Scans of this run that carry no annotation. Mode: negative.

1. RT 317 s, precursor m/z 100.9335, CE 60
m/z | 59.0138 | 73.0294 | 83.9309 | 100.9337
INTENSITY | 2 | 3 | 14 | 100

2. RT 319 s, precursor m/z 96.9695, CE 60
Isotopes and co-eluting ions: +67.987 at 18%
m/z | 78.9591 | 96.9697
INTENSITY | 100 | 9

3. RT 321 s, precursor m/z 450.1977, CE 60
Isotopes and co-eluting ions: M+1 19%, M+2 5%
m/z | 61.9884
INTENSITY | 100

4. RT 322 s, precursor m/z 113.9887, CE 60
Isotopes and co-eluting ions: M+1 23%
m/z | 68.9958 | 69.9992 | 113.9890
INTENSITY | 100 | 96 | 5

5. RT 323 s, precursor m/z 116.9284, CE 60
m/z | 99.9259 | 116.9287
INTENSITY | 92 | 100

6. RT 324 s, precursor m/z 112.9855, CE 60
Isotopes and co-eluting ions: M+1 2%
m/z | 68.9958
INTENSITY | 100

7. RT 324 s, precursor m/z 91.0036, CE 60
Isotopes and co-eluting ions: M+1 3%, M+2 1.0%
m/z | 55.9688 | 56.0838 | 56.3678
INTENSITY | 100 | 93 | 97

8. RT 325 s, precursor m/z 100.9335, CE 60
m/z | 59.0138 | 73.0294 | 83.9310 | 100.9337
INTENSITY | 2 | 2 | 17 | 100

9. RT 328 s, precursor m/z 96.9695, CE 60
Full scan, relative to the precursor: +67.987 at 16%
m/z | 78.9591 | 96.9697
INTENSITY | 100 | 9

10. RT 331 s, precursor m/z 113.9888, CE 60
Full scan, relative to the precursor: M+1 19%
m/z | 68.9958 | 69.9992 | 113.9890
INTENSITY | 100 | 96 | 5

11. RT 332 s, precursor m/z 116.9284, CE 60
m/z | 99.9259 | 116.9287
INTENSITY | 89 | 100

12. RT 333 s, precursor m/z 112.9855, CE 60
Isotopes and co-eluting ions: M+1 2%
m/z | 68.9958
INTENSITY | 100

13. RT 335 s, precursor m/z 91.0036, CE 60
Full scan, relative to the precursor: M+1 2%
m/z | 50.5747 | 53.3414 | 53.6229 | 60.3850 | 67.3455 | 73.6858 | 78.2206
INTENSITY | 67 | 78 | 83 | 80 | 85 | 88 | 100

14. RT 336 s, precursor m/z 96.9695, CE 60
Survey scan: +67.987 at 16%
m/z | 78.9591 | 96.9697
INTENSITY | 100 | 9

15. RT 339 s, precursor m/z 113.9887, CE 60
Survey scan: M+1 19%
m/z | 68.9959 | 69.9992 | 113.9890
INTENSITY | 100 | 95 | 5

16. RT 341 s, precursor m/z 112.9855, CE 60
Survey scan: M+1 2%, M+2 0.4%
m/z | 68.9958
INTENSITY | 100

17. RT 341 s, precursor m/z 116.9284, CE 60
m/z | 99.9259 | 116.9286
INTENSITY | 91 | 100

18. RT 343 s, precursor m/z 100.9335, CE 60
m/z | 59.0138 | 73.0295 | 83.9310 | 100.9337
INTENSITY | 1 | 2 | 17 | 100

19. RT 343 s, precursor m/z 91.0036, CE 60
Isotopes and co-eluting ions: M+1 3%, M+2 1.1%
m/z | 50.9776
INTENSITY | 100

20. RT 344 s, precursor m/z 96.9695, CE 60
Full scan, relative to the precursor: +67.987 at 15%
m/z | 78.9591 | 96.9696
INTENSITY | 100 | 9

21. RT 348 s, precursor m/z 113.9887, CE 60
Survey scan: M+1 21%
m/z | 68.9958 | 69.9992 | 113.9889
INTENSITY | 100 | 95 | 4

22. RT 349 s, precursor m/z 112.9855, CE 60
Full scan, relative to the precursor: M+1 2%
m/z | 68.9958
INTENSITY | 100

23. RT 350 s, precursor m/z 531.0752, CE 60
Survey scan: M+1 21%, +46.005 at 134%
m/z | 65.0034 | 68.9957 | 78.9590 | 96.9696 | 107.0141 | 108.0218 | 109.0295 | 148.0160 | 151.0035 | 163.0035 | 171.0447 | 183.0448 | 199.0403 | 215.0358 | 227.0354 | 242.0220 | 243.0298 | 254.0221 | 255.0305 | 271.0252 | 299.9933 | 300.0278 | 301.0358 | 463.0897
INTENSITY | 4 | 5 | 10 | 5 | 8 | 8 | 5 | 6 | 14 | 5 | 5 | 5 | 9 | 6 | 8 | 4 | 27 | 5 | 44 | 92 | 6 | 100 | 55 | 41

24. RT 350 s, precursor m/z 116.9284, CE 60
m/z | 99.9259 | 116.9286
INTENSITY | 89 | 100

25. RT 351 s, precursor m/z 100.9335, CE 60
m/z | 59.0138 | 73.0295 | 83.9309 | 100.9337
INTENSITY | 1 | 2 | 15 | 100

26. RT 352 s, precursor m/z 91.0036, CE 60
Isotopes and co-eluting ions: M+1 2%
m/z | 54.7224 | 65.2431 | 66.4674
INTENSITY | 94 | 100 | 100

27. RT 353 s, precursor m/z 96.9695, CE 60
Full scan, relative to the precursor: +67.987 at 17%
m/z | 78.9591 | 96.9697
INTENSITY | 100 | 9

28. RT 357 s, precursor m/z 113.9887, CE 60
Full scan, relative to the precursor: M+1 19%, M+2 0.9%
m/z | 68.9958 | 69.9992 | 113.9890
INTENSITY | 100 | 96 | 5

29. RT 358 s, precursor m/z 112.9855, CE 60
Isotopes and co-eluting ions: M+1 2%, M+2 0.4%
m/z | 68.9958
INTENSITY | 100

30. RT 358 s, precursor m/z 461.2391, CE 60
m/z | 59.0139 | 68.9958 | 112.9857 | 287.1513
INTENSITY | 4 | 100 | 43 | 4

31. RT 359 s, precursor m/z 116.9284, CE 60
m/z | 99.9259 | 116.9286
INTENSITY | 89 | 100

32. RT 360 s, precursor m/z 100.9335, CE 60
m/z | 59.0138 | 73.0294 | 83.9309 | 100.9337
INTENSITY | 1 | 2 | 17 | 100

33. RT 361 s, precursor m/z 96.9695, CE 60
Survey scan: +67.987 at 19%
m/z | 78.9591 | 96.9697
INTENSITY | 100 | 9

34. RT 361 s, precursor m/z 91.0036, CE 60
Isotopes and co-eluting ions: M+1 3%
m/z | 56.4778 | 64.7954 | 68.9478
INTENSITY | 97 | 100 | 88

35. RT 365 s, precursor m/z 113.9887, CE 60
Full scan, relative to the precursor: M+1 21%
m/z | 68.9958 | 69.9992 | 113.9890
INTENSITY | 100 | 95 | 5

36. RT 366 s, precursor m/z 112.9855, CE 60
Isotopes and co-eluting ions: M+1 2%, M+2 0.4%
m/z | 68.9958
INTENSITY | 100

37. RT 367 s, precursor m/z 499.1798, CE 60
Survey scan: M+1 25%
m/z | 68.9958 | 112.9857
INTENSITY | 100 | 48

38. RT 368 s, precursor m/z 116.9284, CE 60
m/z | 99.9259 | 116.9287
INTENSITY | 88 | 100

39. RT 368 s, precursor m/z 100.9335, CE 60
m/z | 73.0295 | 83.9310 | 100.9337
INTENSITY | 2 | 18 | 100

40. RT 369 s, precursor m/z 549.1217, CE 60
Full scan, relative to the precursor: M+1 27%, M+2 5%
m/z | 68.9958 | 112.9857 | 273.0771
INTENSITY | 100 | 41 | 4

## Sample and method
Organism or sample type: Quercus ilex
MS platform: Thermo Q Exactive Orbitrap
Treatment: control (watered, not inoculated)
Method: negative mode
Material: leaf
Time: day 12
Sample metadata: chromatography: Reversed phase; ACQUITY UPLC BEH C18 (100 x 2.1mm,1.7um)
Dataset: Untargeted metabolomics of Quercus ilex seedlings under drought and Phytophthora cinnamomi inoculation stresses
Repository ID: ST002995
